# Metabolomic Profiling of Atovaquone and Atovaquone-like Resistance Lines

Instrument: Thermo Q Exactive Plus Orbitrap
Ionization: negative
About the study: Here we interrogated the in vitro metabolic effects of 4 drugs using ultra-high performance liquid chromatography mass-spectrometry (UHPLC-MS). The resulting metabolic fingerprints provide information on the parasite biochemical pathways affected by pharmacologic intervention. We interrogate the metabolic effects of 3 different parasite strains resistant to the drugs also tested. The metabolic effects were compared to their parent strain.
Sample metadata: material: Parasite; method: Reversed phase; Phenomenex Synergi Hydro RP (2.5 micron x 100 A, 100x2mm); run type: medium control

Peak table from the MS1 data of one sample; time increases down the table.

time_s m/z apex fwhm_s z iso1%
1146 645.460 2.9e5 5 1 42
1146 423.323 2.3e5 13 1 28
1146 371.291 1.9e5 7 1 22
1146 394.294 1.5e5 8 - -
1146 596.537 9.7e4 6 1 42
1146 508.375 9.2e4 9 - -
1146 642.449 8.9e4 4 1 40
1146 392.206 8.9e4 8 - -
1147 697.539 4.5e5 5 1 44
1147 575.418 3.4e5 6 1 37
1147 413.338 1.6e5 8 1 25
1147 411.261 1.3e5 6 - -
1147 418.315 1.3e5 8 1 32
1147 480.217 1.0e5 8 - -
1148 429.316 1.2e5 8 - -
1148 471.380 1.0e5 10 - -
1148 702.518 3.5e5 5 1 46
1148 412.271 2.0e5 17 1 28
1148 579.401 1.2e5 12 - -
1149 269.187 4.9e5 6 1 14
1149 428.313 4.5e5 12 - -
1149 373.271 3.7e5 12 - -
1149 313.213 2.6e5 9 1 17
1149 448.326 1.3e5 8 - -
1149 459.269 1.1e5 6 - -
1149 595.506 1.1e5 9 1 36
1149 636.460 9.3e4 5 1 40
1150 320.181 2.7e5 9 - -
1150 305.164 2.4e5 5 1 13
1150 368.292 1.4e5 7 1 24
1150 329.208 1.2e5 6 - -
1150 303.229 1.2e5 6 - -
1150 496.339 1.1e5 6 1 26
1150 509.359 2.6e5 9 1 34
1152 356.244 1.7e5 45 - -
1152 493.365 1.6e5 6 1 28
1152 292.205 1.2e5 6 - -
1152 302.234 9.6e4 8 - -
1152 256.228 9.3e4 7 - -
1152 302.189 4.9e5 6 1 21
1152 389.258 3.8e5 7 1 21
1152 395.328 1.7e5 7 1 25
1152 354.265 9.9e4 8 - -
1154 494.970 3.8e5 5 1 11
1154 325.250 3.7e5 6 1 18
1154 368.969 3.1e5 5 - -
1154 940.156 3.0e5 5 1 32
1154 297.218 2.6e5 10 1 17
1154 738.947 2.6e5 5 1 15
1154 301.205 2.5e5 5 1 19
1154 350.234 1.8e5 42 - -
1154 379.260 1.3e5 7 - -
1154 307.203 1.1e5 6 - -
1154 391.255 1.1e5 6 - -
1154 322.202 9.2e4 61 - -
1154 332.200 8.4e4 6 - -
1155 360.239 4.8e5 8 1 18
1155 527.370 1.0e5 8 - -
1155 364.213 1.0e5 12 - -
1155 380.244 4.4e5 8 1 25
1155 336.195 3.9e5 5 1 20
1156 322.185 1.8e5 6 - -
1156 480.344 1.3e5 10 1 32
1156 432.331 4.0e5 7 1 22
1156 609.521 2.9e5 6 1 40
1156 415.318 2.7e5 17 - -
1156 431.334 2.0e5 8 - -
1156 593.526 1.8e5 6 1 38
1156 298.163 1.3e5 6 - -
1156 627.532 1.3e5 4 1 41
1156 592.542 1.0e5 3 1 38
1156 625.516 9.4e4 5 - -
1157 387.328 6.1e5 6 - -
1157 408.309 5.9e5 7 1 20
1157 650.475 5.2e5 6 1 38
1157 668.486 4.2e5 5 1 37
1157 362.284 2.6e5 6 1 22
1157 716.533 2.5e5 6 1 35
1157 675.602 2.0e5 6 1 41
1157 422.294 1.8e5 7 - -
1157 543.474 1.4e5 5 1 36
1157 648.460 1.2e5 5 - -
1157 658.581 1.1e5 7 - -
1157 306.207 1.0e5 12 - -
1157 485.432 9.2e4 7 - -
1157 680.595 9.1e4 6 1 45
1157 653.620 6.6e5 5 1 38
1157 666.470 1.6e5 5 1 36
1157 334.902 1.5e5 6 - -
1157 634.480 1.4e5 6 1 40
1157 576.402 1.4e5 5 1 34
1157 723.565 1.4e5 7 1 49
1157 332.905 1.3e5 6 - -
1157 721.549 1.1e5 6 1 54
1157 694.574 1.1e5 5 1 43
1157 553.458 8.7e4 6 - -
1158 611.537 1.1e5 6 1 42
1158 665.523 9.1e4 4 - -
1159 357.276 3.1e5 8 - -
1159 757.510 3.0e5 5 1 44
